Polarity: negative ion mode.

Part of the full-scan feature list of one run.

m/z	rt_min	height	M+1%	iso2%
190.026	3.84	3.1e2	-	-
387.121	3.84	3.1e2	-	-
206.055	3.84	2.5e2	-	-
164.047	3.84	1.8e2	16	-
224.064	3.84	1.8e2	-	-
325.092	3.84	1.7e2	22	-
501.083	3.84	1.0e2	-	-
795.189	3.84	9.3e1	38	-
295.084	3.84	8.3e1	-	-
473.091	3.84	7.9e1	-	-
874.163	3.84	6.6e1	79	-
427.103	3.84	6.0e1	-	-
822.149	3.84	5.3e1	-	-
862.126	3.84	3.9e1	-	-
793.206	3.84	3.8e1	-	-
551.174	3.85	2.7e2	37	9
771.223	3.85	1.8e2	-	-
769.212	3.85	1.1e2	-	-
607.164	3.85	8.5e1	-	-
221.079	3.85	7.2e1	-	-
116.930	3.85	4.5e1	-	-
530.035	3.86	3.8e2	-	-
179.067	3.86	4.8e1	-	-
593.149	3.88	2.0e2	-	-
431.190	3.88	1.5e2	-	-
468.151	3.88	1.3e2	-	-
581.185	3.88	8.9e1	-	-
419.134	3.88	6.5e1	-	-
231.060	3.90	1.1e3	-	-
232.073	3.90	2.2e2	-	-
233.069	3.90	1.0e2	-	-
477.046	3.93	3.5e3	-	-
478.061	3.93	9.6e2	-	-
479.060	3.93	6.6e2	21	54
509.055	3.93	2.0e2	23	-
575.979	3.93	1.4e2	-	-
493.059	3.93	1.3e2	34	-
525.050	3.93	5.8e1	-	-
944.173	3.94	4.1e1	-	-
506.117	3.95	5.1e2	-	-
508.114	3.95	8.6e1	-	-
341.108	3.95	7.4e1	-	-
389.122	3.96	4.1e2	23	-
551.176	3.97	2.7e2	29	-
577.155	3.97	8.7e1	-	-
265.072	3.97	5.7e1	-	-
439.036	3.97	5.1e1	-	-
549.087	3.97	4.7e1	-	-
205.048	3.98	5.3e2	-	-
386.115	3.98	5.2e2	20	-
223.059	3.98	4.5e2	-	-
484.027	3.98	2.3e2	45	10
247.061	3.98	2.2e2	-	-
824.141	3.98	2.0e2	-	-
825.156	3.98	1.4e2	-	-
190.027	3.98	9.7e1	-	-
164.050	3.98	6.5e1	-	-
530.035	3.98	5.0e1	-	-
853.171	3.98	5.0e1	-	-
755.198	3.99	2.8e3	34	10
609.143	3.99	2.0e2	27	-
681.237	3.99	1.7e2	36	-
854.139	3.99	7.0e1	-	-
808.112	3.99	7.0e1	-	-
519.186	4.00	1.7e2	24	-
667.190	4.01	9.7e1	36	-
431.191	4.03	4.3e2	19	-
433.204	4.03	7.5e1	-	-
352.097	4.03	4.3e1	-	-
389.124	4.03	3.0e2	-	-
193.051	4.03	2.0e2	10	-
195.066	4.03	8.1e1	-	-
369.082	4.05	3.3e2	19	7
460.128	4.07	6.6e1	-	-
879.325	4.07	5.0e1	52	-
785.219	4.08	4.7e1	-	-
474.111	4.09	5.2e1	-	-
756.210	4.12	4.7e1	-	-
533.163	4.13	1.4e2	-	-
551.174	4.14	7.2e1	38	-
648.162	4.15	7.7e1	68	-
825.242	4.15	7.5e1	37	-
460.129	4.17	2.2e2	-	-
369.083	4.17	1.5e2	-	-
533.167	4.19	9.4e1	-	-
137.009	4.19	5.4e1	-	-
209.045	4.20	1.2e2	-	-
163.040	4.20	5.5e1	-	-
152.047	4.20	3.8e1	-	-
551.171	4.21	7.7e1	-	-
769.203	4.21	6.6e1	-	-
133.015	4.21	4.7e1	-	-
149.024	4.21	4.3e1	-	-
1033.370	4.23	9.9e1	61	-
401.172	4.24	3.9e1	-	-
361.140	4.25	8.4e1	-	-
389.126	4.25	1.2e2	24	-
692.064	4.26	5.9e1	-	-
693.068	4.26	4.8e1	-	-
593.147	4.27	1.4e3	29	8
322.093	4.27	1.5e2	-	-
420.039	4.29	9.3e1	-	-
235.117	4.29	8.0e1	-	-
116.930	4.30	4.7e1	-	-
581.193	4.31	6.1e1	-	-
535.191	4.33	1.7e2	31	-
518.164	4.34	4.2e1	-	-
753.224	4.37	1.9e2	-	-
480.093	4.40	7.6e1	-	-
523.213	4.40	5.9e1	-	-
582.090	4.41	6.6e1	-	-
361.164	4.41	5.2e1	-	-
402.096	4.41	4.9e1	-	-
521.205	4.45	1.2e2	-	-
329.139	4.45	7.8e1	-	-
419.137	4.45	6.3e1	-	-
739.204	4.46	4.1e2	38	13
563.136	4.46	7.5e1	-	-
575.976	4.51	8.0e1	-	-
480.055	4.52	2.4e3	26	16
385.150	4.52	6.0e1	-	-
477.055	4.52	2.2e3	25	18
446.043	4.52	5.3e2	-	-
447.051	4.52	3.8e2	-	-
448.060	4.52	1.9e2	-	-
509.055	4.52	1.1e2	-	-
578.980	4.52	6.7e1	36	-
543.061	4.52	4.7e1	39	-
478.066	4.53	4.7e2	-	-
464.074	4.53	8.1e1	-	-
485.106	4.56	6.4e1	-	-
510.056	4.56	5.5e1	-	-
431.188	4.57	5.1e2	-	-
530.108	4.57	2.0e2	28	-
432.198	4.57	1.4e2	23	-
753.228	4.57	8.0e1	-	-
678.073	4.60	5.7e1	-	-
577.145	4.61	4.0e3	-	-
679.084	4.61	4.8e1	34	-
640.152	4.61	4.6e1	-	-
578.156	4.62	1.3e3	24	-
676.073	4.62	2.2e2	-	-
677.079	4.62	1.7e2	-	-
633.269	4.64	6.1e1	-	-
871.317	4.64	4.2e1	-	-
427.201	4.66	4.7e1	-	-
565.190	4.67	2.9e2	-	-
566.201	4.67	7.6e1	-	-
359.149	4.68	1.2e2	-	-
521.201	4.69	3.2e2	33	-
329.138	4.69	2.4e2	19	-
620.118	4.70	6.9e1	65	-
871.327	4.71	1.0e2	54	-
872.316	4.71	6.0e1	-	-
782.295	4.71	4.4e1	-	-
781.301	4.72	7.1e1	-	-
718.285	4.72	5.2e1	-	-
454.020	4.74	5.6e1	-	-
718.273	4.74	5.2e1	-	-
717.274	4.77	1.4e2	-	-
855.329	4.78	3.4e2	49	-
533.165	4.79	1.1e2	28	-
389.128	4.81	1.5e2	-	-
753.219	4.81	4.1e1	50	-
387.165	4.82	4.6e1	-	-
1017.384	4.83	1.1e2	57	-
649.177	4.85	7.9e1	-	-
193.050	4.87	6.1e1	-	-
505.132	4.88	6.7e1	-	-
483.993	4.89	2.5e2	20	-
456.000	4.89	8.9e1	-	-
732.057	4.90	1.8e3	59	19
703.108	4.90	5.0e2	33	8
438.995	4.90	3.7e2	29	-
701.132	4.90	2.4e2	-	-
225.064	4.90	1.6e2	-	-
309.103	4.90	1.1e2	-	-
1073.156	4.90	1.1e2	-	-
421.992	4.90	6.7e1	-	-
729.076	4.90	5.6e1	-	-
718.106	4.90	5.5e1	-	-
440.986	4.90	5.3e1	-	-
207.032	4.90	5.2e1	-	-
1057.187	4.90	4.4e1	65	-
223.041	4.90	2.2e3	-	-
339.071	4.90	8.8e2	17	-
164.042	4.90	8.0e2	-	-
224.064	4.90	6.6e2	-	-
208.035	4.90	3.8e2	-	-
730.051	4.90	3.6e2	-	-
179.069	4.90	3.3e2	14	-
731.054	4.90	2.8e2	-	-
115.003	4.90	2.6e2	6	-
222.054	4.90	1.7e2	-	-
149.024	4.90	1.5e2	-	-
223.417	4.90	1.4e2	-	-
165.052	4.90	1.2e2	-	-
649.173	4.90	1.2e2	32	-
702.119	4.90	1.1e2	-	-
737.066	4.90	9.5e1	-	-
728.061	4.90	8.5e1	-	-
445.112	4.90	8.4e1	-	-
711.140	4.90	7.6e1	-	-
1075.147	4.90	7.5e1	-	-
665.138	4.90	7.1e1	26	-
163.042	4.90	6.8e1	-	-
147.045	4.90	6.8e1	-	-
748.057	4.90	5.7e1	-	-
223.511	4.90	4.3e1	-	-
677.130	4.91	2.0e3	34	-
517.136	4.91	1.7e2	38	-
401.125	4.91	1.3e2	27	-
561.124	4.91	9.6e1	43	-
428.109	4.91	7.5e1	-	-
1071.136	4.91	7.4e1	-	-
239.055	4.91	6.2e1	-	-
695.141	4.91	5.5e1	-	-
741.073	4.91	5.0e1	-	-
768.030	4.91	4.8e1	-	-
436.986	4.91	4.7e1	-	-
1041.167	4.91	4.4e1	72	-
427.099	4.92	3.7e2	24	-
178.063	4.93	4.8e1	-	-
484.988	4.94	4.0e1	-	-
577.155	4.96	2.4e2	33	-
533.170	4.97	1.3e2	-	-
702.105	4.98	5.9e1	-	-
463.935	4.98	5.2e1	-	-
392.995	4.98	4.3e1	-	-
1126.051	4.98	3.9e1	-	-
223.051	4.99	1.2e3	-	-
133.012	4.99	6.9e2	6	-
115.002	4.99	2.8e2	5	-
711.147	4.99	3.8e1	-	-
187.942	5.01	4.6e1	-	-
137.009	5.03	5.1e1	-	-
357.136	5.07	8.1e1	22	-
577.153	5.07	4.8e1	-	-
389.127	5.10	6.1e1	-	-
207.029	5.10	5.2e1	-	-
469.206	5.13	1.8e2	-	-
427.196	5.13	4.5e1	-	-
257.130	5.15	5.6e1	-	-
235.098	5.19	5.5e1	-	-
533.163	5.20	7.5e1	-	-
371.113	5.20	5.2e1	-	-
353.105	5.21	6.7e1	-	-
427.099	5.21	3.8e1	-	-
577.152	5.25	7.7e1	36	-
501.158	5.27	1.2e2	29	-
500.153	5.28	9.0e1	-	-
462.091	5.29	5.8e2	21	-
478.086	5.29	4.7e2	23	18
419.136	5.32	7.4e1	23	-
223.061	5.32	5.3e1	-	-
235.096	5.35	5.6e1	-	-
500.154	5.41	1.3e2	-	-
591.166	5.43	1.2e3	30	8
736.087	5.44	7.9e1	-	-
691.094	5.44	5.6e1	-	-
137.009	5.46	4.4e1	-	-
677.135	5.51	5.2e1	-	-
757.232	5.56	7.8e1	-	-
451.073	5.57	4.7e1	-	-
757.240	5.58	7.4e1	-	-
225.116	5.67	4.2e1	-	-
508.102	5.71	4.2e1	-	-
587.158	5.72	4.9e1	-	-
543.173	5.72	7.0e1	-	-
587.167	5.72	4.1e1	-	-
367.109	5.74	4.3e1	-	-
591.167	5.75	9.2e2	32	8
691.093	5.76	3.8e1	-	-
464.108	5.86	6.3e1	-	-
464.101	5.87	6.0e1	-	-
836.342	5.92	4.8e1	-	-
851.333	5.93	7.8e1	-	-
835.339	5.98	9.8e1	-	-
477.105	6.00	8.6e2	-	-
478.103	6.00	8.0e2	23	9
575.020	6.00	1.5e2	-	-
547.034	6.00	4.1e1	-	-
476.093	6.00	3.4e3	-	-
492.098	6.00	1.2e3	23	20
371.117	6.03	6.2e1	-	-
591.017	6.03	5.2e1	33	-
487.124	6.03	4.2e1	29	-
495.103	6.05	4.6e1	-	-
341.108	6.07	4.1e1	-	-
821.323	6.21	8.2e1	47	-
591.168	6.22	1.8e2	30	-
640.108	6.37	4.1e1	-	-
677.275	6.43	5.8e1	-	-
647.267	6.54	6.6e1	48	-
647.271	6.64	3.9e1	-	-
137.009	6.64	3.9e1	-	-
444.136	6.79	9.3e1	-	-
137.008	6.99	3.9e1	-	-
137.010	7.31	4.3e1	-	-
137.008	7.96	4.2e1	-	-
137.009	8.56	4.2e1	-	-
115.924	8.59	4.1e1	-	-
530.087	8.97	9.8e1	36	11
530.080	9.01	7.0e1	-	-
115.920	9.17	4.5e1	-	-
530.085	9.30	3.8e1	-	-
115.918	9.34	4.4e1	-	-
115.921	9.50	4.7e1	-	-
137.008	10.02	3.9e1	-	-
125.875	10.16	4.1e1	-	-
115.920	10.49	5.6e1	-	-
265.151	11.37	5.0e1	-	-
265.146	11.42	5.3e1	-	-
265.150	11.50	4.7e1	-	-
485.285	12.85	5.9e1	-	-
485.281	13.08	6.4e1	-	-
100.932	13.12	4.4e1	-	-
134.895	13.15	4.4e1	-	-
485.283	13.19	6.3e1	-	-
134.892	13.20	4.3e1	-	-
134.894	13.78	4.3e1	-	-
100.932	14.01	6.7e1	-	-
117.926	14.17	4.0e1	-	-
325.186	14.26	3.9e1	-	-
325.185	14.49	4.2e1	-	-
117.928	14.56	4.4e1	-	-
325.185	14.60	4.3e1	-	-
134.894	14.76	6.4e1	-	-
405.271	14.81	5.2e1	-	-
325.185	14.85	4.3e1	-	-
134.893	14.90	8.2e1	-	-
405.264	14.91	6.9e1	-	-
199.851	14.92	5.5e1	-	-
136.892	14.93	3.9e1	-	-
325.180	14.99	3.9e1	-	-
199.852	15.01	4.8e1	-	-
199.854	15.09	6.4e1	-	-
293.180	15.13	4.1e1	-	-
199.849	15.15	7.2e1	-	-
200.855	15.19	5.8e1	-	-
395.259	15.21	5.4e1	-	-
125.929	15.23	4.8e1	-	-
325.183	15.27	4.1e1	-	-
199.852	15.31	8.8e1	-	-
174.864	15.31	3.9e1	-	-
136.892	15.32	4.3e1	-	-
216.853	15.33	6.0e1	-	-
125.928	15.42	4.8e1	-	-
116.924	15.44	4.0e2	-	-
144.923	15.44	5.5e1	-	-
114.935	15.49	3.8e1	-	-
200.856	15.53	8.2e1	-	-
199.851	15.59	9.7e1	-	-
216.853	15.60	6.0e1	-	-
136.892	15.60	4.0e1	-	-
117.926	15.69	8.5e1	-	-
216.855	15.77	4.4e1	-	-
405.267	15.84	1.3e2	24	-
199.852	15.87	9.2e1	-	-
125.930	15.87	4.2e1	-	-
467.316	15.95	1.5e2	34	-
125.927	15.98	4.5e1	-	-
199.851	16.02	9.9e1	-	-
101.932	16.02	4.8e1	-	-
406.270	16.02	3.9e1	-	-
125.930	16.15	4.1e1	-	-
136.892	16.17	3.9e1	-	-
481.337	16.22	5.3e1	-	-
200.857	16.23	1.3e2	-	-
683.504	16.28	2.5e2	52	-
136.895	16.29	4.2e1	-	-
234.820	16.29	4.1e1	-	-
605.274	16.35	1.7e2	40	-
653.257	16.35	7.3e1	-	-
685.505	16.35	3.9e1	-	-
607.263	16.35	4.3e1	-	-
572.430	16.38	3.2e2	41	10
881.483	16.39	9.3e1	65	-
801.423	16.39	4.7e1	-	-
953.542	16.40	4.6e2	55	20
907.538	16.40	1.4e2	-	-
943.507	16.40	6.3e1	52	-
945.531	16.40	4.1e1	-	-
881.476	16.41	1.0e2	-	-
847.430	16.41	5.3e1	40	-
144.925	16.41	4.8e1	-	-
495.310	16.45	1.9e2	37	-
423.327	16.45	7.6e1	-	-
757.424	16.46	3.8e1	-	-
613.450	16.51	4.3e1	-	-
113.926	16.52	4.6e1	-	-
523.341	16.53	6.1e1	50	-
495.319	16.53	5.8e1	-	-
683.496	16.57	4.8e1	-	-
451.317	16.58	9.9e2	33	6
405.267	16.65	1.1e2	-	-
805.620	16.69	6.3e1	-	-
683.501	16.71	4.0e1	-	-
234.817	16.73	3.8e1	-	-
200.859	16.74	9.0e1	-	-
